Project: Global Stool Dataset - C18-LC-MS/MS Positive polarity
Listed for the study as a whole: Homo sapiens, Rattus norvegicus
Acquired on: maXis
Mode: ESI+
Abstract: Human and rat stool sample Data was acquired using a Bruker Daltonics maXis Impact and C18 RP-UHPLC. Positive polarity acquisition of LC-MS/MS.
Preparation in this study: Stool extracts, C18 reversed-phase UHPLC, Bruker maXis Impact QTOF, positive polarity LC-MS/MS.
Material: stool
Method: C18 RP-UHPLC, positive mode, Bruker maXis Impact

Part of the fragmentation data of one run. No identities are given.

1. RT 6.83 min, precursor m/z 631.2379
166.084	4
180.101	8
216.101	3
227.079	11
241.096	10
267.110	5
269.092	7
299.136	7
313.150	5
327.137	3
345.143	100
346.147	21
347.142	8
631.242	4

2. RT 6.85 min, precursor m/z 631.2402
166.086	11
180.103	10
287.107	9
299.138	21
325.153	9
343.165	10
345.143	100
346.145	30
357.145	10
359.160	9
490.222	10
508.205	9
508.246	10
587.287	10

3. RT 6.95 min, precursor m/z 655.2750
128.070	3
159.118	3
175.151	3
180.098	4
182.103	3
229.127	2
234.112	3
238.107	3
301.153	3
329.145	3
343.163	3
353.228	3
583.257	3
655.275	100

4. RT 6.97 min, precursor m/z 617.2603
166.084	27
180.100	27
253.132	100
254.135	24
255.112	77
299.136	57
345.146	69
347.124	46
348.127	24
480.215	33
492.246	41
495.230	38
587.283	46
588.292	27

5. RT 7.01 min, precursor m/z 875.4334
371.257	32
372.265	9
538.349	10
587.289	13
629.297	14
630.301	12
634.337	28
635.338	24
678.322	20
751.355	15
752.365	21
753.366	11
872.405	9
875.432	100

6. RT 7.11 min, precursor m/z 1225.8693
355.263	56
356.266	14
357.269	2
373.274	100
374.277	22
375.279	3
391.284	7
799.571	5
800.575	3
817.582	15
818.584	9
819.588	3

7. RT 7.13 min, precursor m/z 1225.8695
355.263	56
356.265	15
357.269	2
373.274	100
374.276	28
375.280	3
391.283	7
781.559	2
799.570	7
800.573	3
817.581	18
818.583	10
819.589	3

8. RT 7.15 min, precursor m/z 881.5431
245.150	3
337.253	4
355.262	100
356.265	27
357.275	15
358.281	3
371.256	5
372.261	3
373.273	74
374.275	17
375.277	2
391.283	4

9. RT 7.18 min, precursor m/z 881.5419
245.151	3
337.253	4
355.263	100
356.266	22
357.276	11
358.279	4
371.256	3
373.273	57
374.274	16
375.280	3
391.281	2

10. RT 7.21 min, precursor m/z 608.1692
138.091	55
168.065	16
287.000	27
288.997	24
302.013	17
454.059	55
455.066	23
456.058	25
466.085	27
467.089	100
468.083	32
469.087	40
471.086	42
473.079	17

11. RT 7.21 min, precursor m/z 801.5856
213.163	2
245.151	5
247.169	3
319.241	3
337.252	7
355.263	100
356.265	28
357.271	6
373.272	44
374.277	11

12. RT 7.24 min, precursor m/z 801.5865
159.117	2
213.164	3
241.192	3
245.152	4
319.241	3
337.251	6
338.255	3
353.250	3
355.263	100
356.266	29
357.271	7
373.272	41
374.275	11
375.282	3

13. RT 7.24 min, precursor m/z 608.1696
138.091	100
287.003	41
289.000	26
436.051	15
454.058	66
455.066	17
456.059	37
466.084	35
467.088	79
468.090	41
469.088	40
471.085	31
472.090	16
473.085	24

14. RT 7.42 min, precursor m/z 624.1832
138.091	6
302.011	8
304.010	4
455.984	6
466.085	15
467.091	37
468.089	17
469.089	26
470.090	8
477.989	8
485.105	4
540.006	15
558.016	6
622.028	100

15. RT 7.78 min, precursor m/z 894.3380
124.076	4
155.068	2
180.101	99
181.105	13
303.169	100
304.171	18
305.177	3
467.091	7
468.094	5
469.087	5
592.172	12
593.178	4
594.173	4
757.252	4

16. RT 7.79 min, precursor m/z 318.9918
147.118	6
165.072	16
199.034	5
200.036	9
228.031	30
230.028	12
254.048	18
263.001	8
289.020	9
290.998	100
291.998	9
292.994	48
293.997	8
318.991	33

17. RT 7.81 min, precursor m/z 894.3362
124.075	4
180.101	100
181.104	11
303.170	95
304.173	19
426.237	3
467.090	9
468.092	3
469.089	3
592.175	9
593.177	5
594.174	5
757.258	3
759.240	2

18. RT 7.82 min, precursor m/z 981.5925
343.166	11
548.336	16
564.329	29
565.334	9
566.344	100
567.346	39
568.361	12
591.317	33
592.322	15
689.414	15
690.420	10
691.430	85
692.433	27
693.433	11

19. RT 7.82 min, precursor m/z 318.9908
147.113	12
165.068	21
165.088	19
200.035	17
216.111	12
218.062	13
228.032	20
229.783	13
254.048	27
289.019	17
290.995	100
291.999	37
292.993	73
318.995	39

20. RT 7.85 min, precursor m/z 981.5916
343.165	12
548.338	27
549.336	14
564.330	45
565.331	15
566.345	100
567.349	25
568.358	13
591.314	34
673.418	10
690.421	19
691.432	61
692.427	18
854.486	10

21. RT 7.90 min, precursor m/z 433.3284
143.084	54
145.101	100
147.115	89
157.098	75
161.133	74
173.132	59
185.133	55
225.160	64
285.184	97
287.200	71
379.297	70
395.293	74
396.294	53
399.322	56

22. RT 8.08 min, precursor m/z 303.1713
92.057	34
93.069	32
107.083	45
121.100	50
131.083	35
134.062	38
158.976	54
159.010	34
180.102	100
184.123	35
245.117	33
252.033	39
284.326	34
285.297	65

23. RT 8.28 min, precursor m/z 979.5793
133.084	27
155.070	29
546.328	18
548.331	34
564.330	100
565.334	30
566.344	15
585.270	14
591.318	22
592.316	16
689.415	99
690.420	30
727.386	15
854.503	24

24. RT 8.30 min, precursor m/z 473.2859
109.101	19
149.134	22
180.142	26
185.155	20
199.146	23
202.018	24
241.129	21
301.145	18
356.233	17
431.241	21
439.316	20
449.258	21
471.297	17
473.291	100

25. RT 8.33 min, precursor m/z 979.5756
102.068	29
124.078	19
155.069	24
173.082	18
195.137	18
343.161	22
547.325	19
564.332	100
565.333	72
566.339	23
591.318	22
689.415	92
690.414	30
855.494	23

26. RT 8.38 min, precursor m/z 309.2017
115.054	12
160.971	12
191.085	58
192.088	11
212.038	100
213.041	37
214.036	59
225.048	14
226.054	31
227.055	15
228.050	24
247.006	18
249.005	20
309.205	12

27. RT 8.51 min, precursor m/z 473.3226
129.058	4
135.082	5
135.118	5
161.097	4
163.114	5
165.089	5
185.132	7
187.148	4
213.123	4
261.222	5
280.112	4
413.273	5
471.308	29
473.323	100

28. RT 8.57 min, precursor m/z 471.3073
107.084	10
121.097	11
147.117	15
165.089	13
199.147	15
215.177	11
227.176	14
296.150	12
397.310	15
398.311	15
399.329	19
415.312	13
469.340	10
471.306	100

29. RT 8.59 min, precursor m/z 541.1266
121.101	14
133.096	9
135.116	8
145.099	10
165.092	10
191.107	9
221.158	8
245.046	8
299.137	7
448.184	7
452.095	12
454.095	10
539.332	12
541.125	100

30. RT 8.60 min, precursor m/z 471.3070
131.084	29
133.098	29
135.113	47
165.093	34
177.125	38
179.071	42
189.158	27
211.114	28
253.195	27
277.184	28
373.219	28
397.306	32
469.290	33
471.307	100
